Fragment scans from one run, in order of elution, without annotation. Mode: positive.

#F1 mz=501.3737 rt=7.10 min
501.372;1.00 / 499.359;0.06 / 482.368;0.04 / 337.114;0.04 / 317.220;0.03 / 305.244;0.04 / 188.135;0.03 / 172.106;0.03 / 116.070;0.03 / 93.070;0.04

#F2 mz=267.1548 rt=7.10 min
267.155;1.00 / 265.136;0.22 / 249.223;0.24 / 249.134;0.10 / 233.146;0.04 / 231.213;0.08 / 207.198;0.14 / 169.096;0.11

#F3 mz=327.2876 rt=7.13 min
325.274;0.26 / 325.248;0.23 / 325.200;1.00 / 325.125;0.11 / 309.280;0.09 / 291.194;0.12 / 269.144;0.11 / 170.858;0.11 / 133.106;0.13 / 107.085;0.12

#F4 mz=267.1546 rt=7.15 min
267.154;1.00 / 251.191;0.15 / 221.169;0.12 / 213.102;0.14 / 205.200;0.08 / 165.128;0.12 / 155.111;0.14

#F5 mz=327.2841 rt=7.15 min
327.282;0.31 / 325.266;0.60 / 325.199;1.00 / 309.276;0.27 / 291.274;0.32 / 281.291;0.16 / 273.256;0.15 / 227.210;0.20 / 125.129;0.17 / 98.084;0.16

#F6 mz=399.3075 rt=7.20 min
399.306;1.00 / 397.373;0.08 / 397.320;0.11 / 397.264;0.09 / 299.247;0.06 / 217.127;0.06 / 175.142;0.07 / 163.067;0.07 / 161.093;0.08 / 111.094;0.07

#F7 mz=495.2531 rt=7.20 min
495.258;1.00 / 493.339;0.41 / 493.291;0.32 / 479.333;0.16 / 476.367;0.15 / 440.192;0.13 / 440.159;0.14 / 328.085;0.12 / 203.144;0.15 / 193.113;0.17

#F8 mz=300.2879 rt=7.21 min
300.285;1.00 / 283.282;0.15 / 282.284;0.22 / 282.218;0.19 / 281.241;0.22 / 211.200;0.14 / 196.196;0.18 / 175.148;0.17 / 165.168;0.15 / 97.100;0.14

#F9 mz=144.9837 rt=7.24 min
131.969;0.15 / 121.967;1.00

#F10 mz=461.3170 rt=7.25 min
458.373;0.54 / 445.350;1.00 / 441.365;0.61 / 425.349;0.46 / 422.342;0.46 / 399.369;0.43 / 251.112;0.49 / 235.153;0.43 / 125.126;0.47 / 105.075;0.53

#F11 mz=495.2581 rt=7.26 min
495.256;1.00 / 493.336;0.12 / 479.396;0.15 / 455.785;0.05 / 441.206;0.06 / 439.181;0.14 / 383.117;0.08 / 337.104;0.06 / 337.044;0.05 / 111.112;0.06

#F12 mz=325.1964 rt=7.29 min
325.199;1.00 / 309.295;0.09 / 309.236;0.07 / 307.195;0.07 / 285.285;0.09 / 278.209;0.07 / 213.178;0.07 / 211.076;0.07 / 179.142;0.07 / 153.133;0.08

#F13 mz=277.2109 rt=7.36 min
277.210;1.00 / 275.237;0.09 / 275.091;0.08 / 247.996;0.16 / 191.080;0.12 / 169.118;0.19 / 121.110;0.16

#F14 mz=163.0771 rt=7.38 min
163.078;1.00 / 107.073;0.21 / 105.034;0.75

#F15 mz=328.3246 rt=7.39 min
328.322;1.00 / 326.272;0.04 / 326.189;0.03 / 311.276;0.03 / 310.261;0.03 / 268.278;0.03 / 207.131;0.04 / 185.130;0.04 / 125.100;0.03 / 94.071;0.03

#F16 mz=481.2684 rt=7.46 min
481.274;1.00 / 479.314;0.30 / 479.261;0.63 / 479.127;0.13 / 425.233;0.13 / 424.215;0.10 / 423.197;0.50 / 374.122;0.11 / 283.178;0.12 / 269.154;0.10

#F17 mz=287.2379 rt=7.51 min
287.235;1.00 / 243.179;0.30 / 231.176;0.25 / 203.151;0.26 / 177.131;0.32 / 175.163;0.27 / 163.122;0.23 / 107.072;0.24

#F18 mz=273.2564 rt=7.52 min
273.257;1.00 / 271.237;0.33 / 191.171;0.40 / 177.167;0.28 / 173.118;0.28 / 164.137;0.35 / 163.150;0.32 / 147.085;0.31 / 122.093;0.30 / 107.088;0.38

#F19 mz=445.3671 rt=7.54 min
445.373;0.72 / 443.336;0.86 / 429.374;1.00 / 428.369;0.26 / 427.358;0.60 / 411.357;0.30 / 393.361;0.30 / 315.049;0.18 / 309.252;0.18 / 239.175;0.19

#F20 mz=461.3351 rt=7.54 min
459.362;0.54 / 459.302;0.89 / 441.385;1.00 / 416.320;0.50 / 350.210;0.49 / 300.168;0.50 / 247.131;0.51 / 239.153;0.51 / 225.219;0.58 / 200.153;0.55

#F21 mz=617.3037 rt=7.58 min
617.303;1.00 / 615.428;0.20 / 615.324;0.08 / 389.160;0.12 / 338.106;0.18 / 337.110;0.24 / 317.180;0.12 / 315.094;0.25 / 259.034;0.07 / 195.053;0.10

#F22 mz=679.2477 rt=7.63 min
677.429;0.03 / 367.138;0.05 / 366.138;0.26 / 366.088;0.02 / 365.134;1.00 / 365.039;0.04 / 339.108;0.03 / 338.102;0.17 / 337.104;0.66 / 243.099;0.02

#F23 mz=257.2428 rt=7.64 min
257.244;1.00 / 239.136;0.06 / 191.158;0.07 / 177.161;0.07 / 173.157;0.05 / 163.070;0.06 / 115.075;0.06 / 114.125;0.05 / 101.046;0.07 / 95.087;0.06

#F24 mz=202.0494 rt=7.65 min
186.112;0.98 / 159.092;1.00

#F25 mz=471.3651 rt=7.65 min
471.367;1.00 / 469.366;0.11 / 469.342;0.15 / 453.328;0.12 / 425.340;0.11 / 251.091;0.12 / 203.178;0.11 / 173.131;0.10 / 165.077;0.10 / 121.061;0.09

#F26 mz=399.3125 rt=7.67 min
397.356;0.24 / 383.284;0.16 / 381.289;0.40 / 341.197;0.16 / 239.245;0.16 / 143.068;1.00 / 125.060;0.43 / 97.066;0.32 / 96.094;0.17 / 81.073;0.19

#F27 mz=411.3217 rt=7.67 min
411.321;1.00 / 394.326;0.09 / 393.332;0.11 / 393.282;0.12 / 253.147;0.09 / 192.111;0.14 / 191.109;0.77 / 191.036;0.10 / 175.113;0.20 / 173.093;0.47

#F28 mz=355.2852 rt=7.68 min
353.398;0.95 / 337.315;0.73 / 335.264;0.95 / 314.297;1.00 / 313.292;0.82 / 222.037;0.77 / 211.101;0.77 / 132.084;0.80 / 123.123;0.87 / 101.034;0.70

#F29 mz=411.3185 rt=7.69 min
409.334;0.14 / 409.298;0.24 / 395.368;0.13 / 394.319;0.21 / 393.317;0.40 / 192.113;0.30 / 191.105;1.00 / 175.117;0.28 / 174.093;0.16 / 173.094;0.47

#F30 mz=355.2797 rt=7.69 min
355.279;1.00 / 353.392;0.14 / 353.252;0.08 / 339.287;0.17 / 301.284;0.09 / 232.199;0.08 / 193.161;0.09 / 191.180;0.13 / 153.160;0.09 / 93.074;0.11

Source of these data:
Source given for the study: environmental samples
Instrument: maXis
Material: soil swab near human cadaver
Method: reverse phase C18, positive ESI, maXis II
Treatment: cadaver decomposition
Setting: semi-arid steppe facility
Dataset: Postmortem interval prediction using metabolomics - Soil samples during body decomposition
